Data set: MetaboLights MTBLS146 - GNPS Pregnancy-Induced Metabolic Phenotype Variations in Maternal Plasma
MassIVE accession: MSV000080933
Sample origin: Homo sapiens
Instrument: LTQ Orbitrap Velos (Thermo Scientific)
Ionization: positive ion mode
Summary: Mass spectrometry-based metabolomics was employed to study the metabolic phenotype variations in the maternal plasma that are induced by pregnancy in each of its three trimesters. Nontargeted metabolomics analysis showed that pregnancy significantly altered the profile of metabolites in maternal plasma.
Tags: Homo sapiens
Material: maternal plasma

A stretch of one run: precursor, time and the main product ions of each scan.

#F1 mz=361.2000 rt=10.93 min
121.118 7
135.132 5
145.121 9
147.147 5
163.142 57
171.210 5
181.159 5
199.134 5
223.225 5
225.181 6
237.231 6
239.198 8
241.162 7
247.246 6
249.211 5
255.235 4
263.255 5
265.214 22
267.277 22
279.248 11
283.279 27
285.275 19
289.350 8
295.242 12
297.267 13
299.280 14
301.259 24
307.261 24
313.277 20
315.289 8
325.249 33
329.274 14
333.294 4
342.687 5
343.320 100
344.303 9

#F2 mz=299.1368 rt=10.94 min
120.123 2
183.127 2
197.121 3
198.072 6
211.134 6
212.134 11
213.197 2
225.114 11
226.133 20
227.166 8
228.280 2
238.170 7
239.180 26
240.175 29
241.216 4
253.193 8
254.175 13
255.218 23
256.181 8
257.185 25
258.217 3
263.210 2
267.291 2
269.210 6
270.205 2
271.242 100
272.224 13
281.213 15
282.199 16
283.187 2
284.165 31
285.181 4

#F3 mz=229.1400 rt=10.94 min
88.119 4
111.085 5
129.076 33
147.025 50
169.027 3
170.954 3
173.188 3
176.025 2
183.099 4
186.091 3
187.081 12
193.123 14
194.142 2
197.102 10
201.215 6
202.195 2
211.108 100
212.212 8
214.095 3
215.173 3

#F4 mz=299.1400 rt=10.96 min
183.074 3
197.081 4
198.127 7
211.128 6
212.236 10
213.189 2
225.164 12
226.165 22
227.172 9
229.220 2
238.180 7
239.174 26
240.184 30
241.177 3
253.212 9
254.195 13
255.213 30
256.201 10
257.191 23
258.211 3
267.305 4
269.227 6
270.215 2
271.217 100
272.182 13
280.289 2
281.251 24
282.209 16
283.309 3
284.183 31
285.175 3

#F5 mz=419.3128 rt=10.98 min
127.163 46
149.000 18
167.041 3
266.187 5
275.152 100
293.240 46
320.202 2
321.242 2
364.292 4
373.329 3
375.244 3
376.304 3
383.373 3
387.323 4
391.350 5
401.376 22
402.343 3
410.032 3

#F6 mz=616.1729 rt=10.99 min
498.763 2
543.019 5
543.946 37
557.095 100
557.874 79
558.748 4
570.237 3
571.348 2
598.342 24
601.300 14

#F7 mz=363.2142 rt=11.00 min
121.156 11
147.156 4
173.162 3
175.164 4
185.138 3
187.152 4
201.115 4
207.095 3
209.180 4
211.149 3
223.180 6
225.175 6
227.225 3
231.178 3
239.212 4
241.239 8
243.236 4
249.265 9
251.247 9
253.237 3
261.173 3
263.271 5
267.280 30
269.280 16
273.248 3
279.271 7
281.281 16
285.262 5
287.336 3
291.271 18
297.293 23
299.290 6
309.300 64
315.320 7
327.291 100
345.300 58

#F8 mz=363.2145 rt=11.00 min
121.129 10
147.107 4
171.112 3
173.136 3
175.142 3
185.121 3
187.213 3
201.161 3
207.140 3
209.144 4
223.185 6
225.198 6
227.148 3
239.149 5
241.230 9
243.198 4
249.242 9
251.205 7
253.210 3
261.244 3
263.249 6
265.238 3
267.236 28
269.250 16
273.214 4
279.244 8
281.261 17
285.252 6
287.321 3
291.268 19
297.287 21
299.292 5
309.285 61
315.278 8
327.280 100
345.310 55

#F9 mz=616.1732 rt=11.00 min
542.906 5
543.610 29
544.645 4
557.102 100
557.852 77
558.671 5
570.297 2
598.332 24
601.232 12

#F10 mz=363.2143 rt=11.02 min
121.126 10
147.156 3
171.113 3
173.179 2
175.165 3
183.167 3
185.181 3
187.118 3
201.154 3
207.201 3
209.173 3
213.226 3
223.206 5
225.207 5
227.271 2
231.207 3
239.213 4
241.253 9
243.274 3
249.248 6
251.285 7
253.258 3
267.289 28
269.266 15
273.253 3
279.276 8
281.294 16
285.271 5
291.286 18
297.291 20
299.340 5
309.308 62
315.326 6
327.317 100
345.307 52
363.213 5

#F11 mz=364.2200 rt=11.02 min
121.130 9
122.122 4
188.237 2
201.141 2
208.206 2
224.230 5
226.210 4
232.196 2
240.198 3
241.214 3
242.187 7
244.269 4
250.232 6
252.290 7
262.262 2
264.275 5
266.279 3
267.307 4
268.270 25
269.335 3
270.279 13
280.278 6
282.266 17
286.344 5
288.300 3
292.292 16
298.323 23
300.342 6
309.360 4
310.285 58
316.330 7
328.313 100
336.274 5
345.415 5
346.314 66
347.361 3

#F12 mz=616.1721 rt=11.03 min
543.299 23
544.368 3
557.166 100
557.851 50
558.594 3
598.272 17
601.253 9

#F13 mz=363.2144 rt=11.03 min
121.086 10
147.122 4
149.098 2
171.103 3
175.116 3
183.117 2
185.142 3
187.149 3
201.110 3
207.123 2
209.201 3
215.202 3
223.166 6
225.242 5
239.207 3
241.206 8
243.200 3
249.218 8
251.190 8
253.260 2
261.265 2
263.241 5
265.242 3
267.253 26
269.208 13
273.298 4
281.268 15
285.260 4
287.262 3
291.269 16
297.293 19
299.301 5
309.311 60
315.319 7
327.292 100
345.278 56

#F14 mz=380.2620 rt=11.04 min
121.037 6
139.046 17
153.045 3
167.028 69
168.053 2
181.060 7
183.036 4
209.135 12
210.072 100
279.226 70
280.236 99
297.293 4
336.288 3
361.351 6
362.371 7

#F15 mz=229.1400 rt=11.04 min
111.133 7
117.131 2
129.072 38
141.154 3
144.056 4
147.042 49
151.110 2
159.150 3
169.136 4
183.102 6
185.235 4
186.061 2
187.156 12
193.101 14
194.229 7
197.163 9
199.133 2
201.111 10
202.087 2
211.147 100
212.091 4

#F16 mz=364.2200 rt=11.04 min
121.119 7
122.118 4
176.192 2
210.182 3
224.202 4
226.175 4
232.268 2
240.232 2
242.205 5
244.284 3
250.259 6
252.244 7
254.202 3
262.269 3
264.248 3
266.320 4
267.287 4
268.263 24
269.269 3
270.271 12
274.332 3
280.289 7
282.292 13
292.278 14
297.315 2
298.314 20
300.298 6
310.306 55
316.330 6
318.287 3
327.352 4
328.336 100
336.287 5
345.349 4
346.329 60
347.267 4

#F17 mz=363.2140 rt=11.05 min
121.134 11
171.175 3
173.190 3
175.157 3
183.236 2
185.234 2
187.175 4
201.176 4
209.205 4
213.255 2
223.244 5
225.196 6
227.254 2
231.213 2
239.266 4
241.274 6
243.241 4
249.286 8
251.272 8
253.207 3
265.280 4
267.298 29
269.323 15
273.267 5
279.321 8
281.310 15
287.297 3
291.330 18
297.333 23
299.329 6
309.337 61
315.367 7
327.315 100
328.025 4
345.363 53
346.055 3

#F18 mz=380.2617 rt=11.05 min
121.000 3
135.061 2
139.002 9
153.009 4
167.015 29
181.025 10
209.077 21
210.050 100
279.180 26
280.191 36
336.272 3
361.315 2
362.313 3

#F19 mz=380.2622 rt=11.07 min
121.001 2
135.027 2
139.017 6
153.010 5
167.051 15
181.061 10
209.114 21
210.061 100
279.216 12
280.223 19
336.304 2
362.334 2

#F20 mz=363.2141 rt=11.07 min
121.130 11
147.181 4
171.181 3
173.173 3
175.156 3
183.194 3
187.160 3
201.215 4
207.206 3
209.197 4
223.218 6
225.179 5
229.245 3
239.223 5
241.258 10
243.246 4
249.232 9
253.271 3
257.292 4
263.271 4
265.281 3
267.281 28
269.305 14
273.295 3
279.268 8
281.264 16
285.334 5
291.308 18
297.311 23
299.348 8
309.341 66
315.338 8
327.319 100
327.933 6
335.413 3
345.365 61

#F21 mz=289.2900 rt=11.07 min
88.121 100
89.116 6
102.137 14
107.116 18
271.341 15

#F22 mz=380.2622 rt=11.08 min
135.015 3
139.012 5
153.023 5
167.039 11
181.057 11
209.085 22
210.059 100
279.204 7
280.204 10
336.323 2

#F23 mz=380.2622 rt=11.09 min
135.063 2
139.026 5
153.035 5
167.057 8
181.092 11
209.105 22
210.099 100
211.054 2
279.256 4
280.279 6
336.354 2

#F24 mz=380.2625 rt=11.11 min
121.061 2
135.035 2
139.002 5
153.065 5
167.061 7
181.060 11
209.094 22
210.088 100
211.068 3
279.233 3
280.234 5

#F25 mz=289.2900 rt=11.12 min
88.144 27
89.144 4
102.168 4
106.142 100
107.132 10
244.349 2
270.368 39
271.390 18

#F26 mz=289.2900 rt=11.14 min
107.131 100
229.238 3
232.263 2
240.245 2
243.254 4
257.075 6
259.267 3
272.111 25
274.324 3

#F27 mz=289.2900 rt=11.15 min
104.144 7
173.223 2
217.224 3
245.273 100
257.158 8
260.073 3
280.778 3

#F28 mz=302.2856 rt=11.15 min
103.122 3
104.111 16
115.110 4
127.106 2
131.145 7
132.134 45
141.126 4
150.113 4
155.161 5
158.178 4
159.179 3
165.209 2
173.150 12
176.192 3
183.172 21
201.146 100
202.163 40
207.192 5
219.179 4
220.200 4
225.158 3
228.270 9
240.304 3
246.264 16
285.239 84

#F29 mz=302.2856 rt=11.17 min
90.093 2
103.092 3
104.112 11
115.118 3
129.095 2
131.127 5
132.123 36
141.145 4
150.129 3
155.162 5
158.161 3
159.142 3
173.174 11
176.210 2
183.171 20
189.182 2
201.156 100
202.140 37
219.172 3
220.221 4
225.196 2
228.250 8
246.287 17
284.314 3
285.237 73

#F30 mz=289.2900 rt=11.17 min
119.149 16
140.110 17
161.162 15
190.241 13
200.955 75
213.068 25
220.074 27
246.167 54
257.202 100
258.302 34
261.125 19
262.052 17
265.049 15
272.711 24

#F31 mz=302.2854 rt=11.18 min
90.073 3
103.121 3
104.115 13
115.090 3
131.130 4
132.120 36
141.121 4
150.087 3
155.153 5
159.173 3
173.156 12
183.160 20
201.186 100
202.144 37
207.166 3
219.155 3
220.233 4
228.246 8
246.301 15
285.234 53

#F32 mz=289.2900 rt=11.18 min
102.138 100
188.219 2
189.244 3
202.196 5

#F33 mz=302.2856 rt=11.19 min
90.099 3
103.103 5
104.096 19
115.111 3
129.109 3
131.155 10
132.094 54
141.126 3
150.119 5
155.120 5
158.162 6
159.188 3
173.125 13
176.172 4
183.148 20
201.175 100
202.148 41
219.198 3
220.190 5
228.234 9
246.271 18
285.202 30

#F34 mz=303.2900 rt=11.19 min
129.158 3
132.148 79
133.137 5
141.157 5
150.184 7
155.193 5
157.160 2
158.188 12
159.187 4
173.178 15
176.194 9
183.183 25
184.198 5
201.190 100
202.146 53
203.144 4
219.159 3
220.220 5
228.249 9
246.272 16

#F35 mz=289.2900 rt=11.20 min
88.116 100
89.108 9
90.099 3
107.137 13
188.177 3
189.193 8
201.252 5
202.205 15

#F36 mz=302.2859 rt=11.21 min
90.059 3
103.100 11
104.108 24
115.080 3
116.121 3
127.150 2
131.100 17
132.107 81
141.090 4
150.123 6
155.105 5
158.120 10
159.115 3
173.134 13
176.162 9
183.132 22
201.139 100
202.131 46
219.132 5
220.174 5
228.232 10
246.264 19
285.261 15

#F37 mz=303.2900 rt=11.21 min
105.128 3
115.144 4
116.148 4
122.114 2
129.153 2
131.157 25
132.136 100
133.099 9
141.146 3
150.128 8
155.124 5
157.179 2
158.154 16
159.112 5
173.159 11
174.135 2
176.160 12
183.166 18
184.174 6
201.145 82
202.125 50
203.113 5
219.140 3
220.188 4
228.256 8
246.264 14
247.234 2
258.316 2

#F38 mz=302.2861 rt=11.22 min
90.089 4
99.114 2
103.127 13
104.116 34
115.125 3
116.101 3
129.107 2
131.139 24
132.112 100
141.132 4
150.128 8
158.168 15
159.139 3
170.215 3
173.162 12
176.175 11
183.186 22
201.157 100
202.169 45
219.160 4
220.190 5
228.240 9
246.297 17
258.262 3
285.266 9

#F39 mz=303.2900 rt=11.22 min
90.123 3
104.129 37
105.100 3
115.153 2
116.157 3
122.156 2
131.158 27
132.119 100
133.118 11
141.157 3
150.120 8
155.174 3
158.159 16
159.152 5
173.183 9
176.182 11
177.183 2
183.189 14
184.197 5
201.183 65
202.154 43
203.156 5
219.217 2
220.187 3
228.263 7
247.265 3
258.324 2

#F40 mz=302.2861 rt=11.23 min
90.120 4
103.118 14
104.105 35
115.115 3
127.146 2
129.101 2
131.147 26
132.117 100
150.191 8
158.185 19
159.131 4
173.132 11
176.167 14
183.168 18
184.138 2
201.184 89
202.180 43
219.063 3
220.219 5
228.246 9
246.306 15
258.248 2
